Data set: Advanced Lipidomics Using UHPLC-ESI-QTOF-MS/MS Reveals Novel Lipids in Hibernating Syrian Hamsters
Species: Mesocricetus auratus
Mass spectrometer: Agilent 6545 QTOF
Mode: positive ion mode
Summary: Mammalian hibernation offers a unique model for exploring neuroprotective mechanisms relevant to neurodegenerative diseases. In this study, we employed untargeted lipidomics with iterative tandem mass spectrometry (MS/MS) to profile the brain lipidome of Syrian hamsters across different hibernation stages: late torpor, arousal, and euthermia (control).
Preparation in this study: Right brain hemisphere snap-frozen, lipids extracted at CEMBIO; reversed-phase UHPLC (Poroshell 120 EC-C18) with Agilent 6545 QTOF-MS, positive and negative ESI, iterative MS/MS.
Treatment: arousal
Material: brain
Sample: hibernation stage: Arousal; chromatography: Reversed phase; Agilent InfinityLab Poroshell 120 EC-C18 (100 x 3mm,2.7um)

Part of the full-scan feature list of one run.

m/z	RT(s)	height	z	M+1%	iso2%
843.529	568	8.2e2	1	49	-
971.018	568	7.7e2	-	-	-
904.552	568	7.2e2	-	-	-
897.537	568	7.2e2	2	76	-
917.542	568	6.8e2	2	119	-
1044.566	568	5.6e2	-	-	-
1216.354	568	4.9e2	2	111	-
1199.856	568	4.8e2	2	92	-
970.514	569	3.4e3	1	55	22
566.319	569	2.1e3	1	31	-
884.535	569	1.0e3	1	55	-
184.073	569	8.2e2	-	-	-
1256.333	569	7.6e2	2	157	-
883.519	569	7.5e2	-	-	-
908.539	569	6.2e2	1	84	-
887.550	569	5.2e2	-	-	-
925.530	569	5.1e2	-	-	-
1310.827	569	4.8e2	-	-	-
928.525	570	2.9e3	1	51	-
877.663	570	2.0e3	1	52	-
946.571	570	1.9e3	1	53	27
919.034	570	6.4e2	-	-	-
938.515	570	6.0e2	-	-	-
1235.338	570	5.8e2	1	109	-
714.505	570	5.6e2	-	-	-
906.026	570	4.8e2	-	-	-
1055.494	570	4.6e2	-	-	-
822.561	571	3.3e3	1	57	-
1162.356	571	3.0e3	2	131	-
600.324	571	2.3e3	1	33	-
771.576	571	2.2e3	2	81	-
803.562	571	1.8e3	2	81	-
692.522	571	1.6e3	1	42	-
880.549	571	1.2e3	1	76	-
904.559	571	8.7e2	-	-	-
1542.644	571	7.0e2	-	-	-
972.564	571	5.7e2	-	-	-
853.537	571	5.7e2	-	-	-
927.529	571	5.1e2	-	-	-
1350.306	571	4.8e2	2	127	-
889.566	572	1.9e3	-	-	-
906.535	572	1.0e3	-	-	-
922.530	572	6.5e2	-	-	-
931.040	572	6.5e2	-	-	-
1551.128	572	5.3e2	-	-	-
1013.507	572	5.1e2	-	-	-
885.040	572	5.0e2	-	-	-
962.567	573	1.7e3	-	-	-
918.542	573	1.1e3	-	-	-
886.547	573	1.0e3	-	-	-
775.547	573	8.1e2	-	-	-
826.605	573	7.5e2	-	-	-
882.592	573	7.1e2	-	-	-
1528.130	573	5.8e2	1	126	-
924.511	573	4.6e2	-	-	-
918.668	574	2.0e3	1	53	29
757.621	574	1.6e3	-	-	-
758.625	574	1.3e3	1	43	-
949.264	574	1.0e3	-	-	-
908.238	574	7.1e2	-	-	-
909.238	574	6.8e2	-	-	-
905.527	574	5.8e2	-	-	-
143.125	574	5.8e2	-	-	-
990.513	574	5.7e2	-	-	-
1011.519	574	5.4e2	-	-	-
778.563	574	5.1e2	-	-	-
857.508	574	4.6e2	-	-	-
753.563	575	1.6e3	1	35	-
1012.507	575	7.5e2	-	-	-
1078.511	575	7.3e2	-	-	-
409.372	575	5.0e2	-	-	-
748.526	576	1.2e3	1	59	-
759.521	576	1.0e3	-	-	-
835.526	576	6.9e2	-	-	-
1052.516	576	5.4e2	-	-	-
812.540	577	2.9e3	1	47	-
701.409	577	1.6e3	1	50	-
789.560	577	5.2e2	-	-	-
737.538	578	2.8e3	-	-	-
765.586	578	2.4e3	-	-	-
787.554	578	1.5e3	-	-	-
708.511	578	1.5e3	1	44	-
607.391	578	6.4e2	-	-	-
319.284	578	5.0e2	-	-	-
1574.109	578	4.9e2	1	92	-
1552.128	579	1.4e3	1	105	57
465.388	579	6.7e2	-	-	-
254.139	579	6.7e2	-	-	-
798.600	579	5.8e2	-	-	-
810.045	579	5.5e2	-	-	-
279.159	579	5.0e2	-	-	-
834.523	580	1.3e3	-	-	-
784.524	580	9.2e2	-	-	-
766.578	580	8.1e2	-	-	-
804.621	580	7.7e2	1	71	-
821.596	580	7.4e2	-	-	-
950.265	580	7.3e2	1	63	-
169.133	580	6.2e2	-	-	-
334.223	580	5.5e2	-	-	-
935.514	580	5.2e2	-	-	-
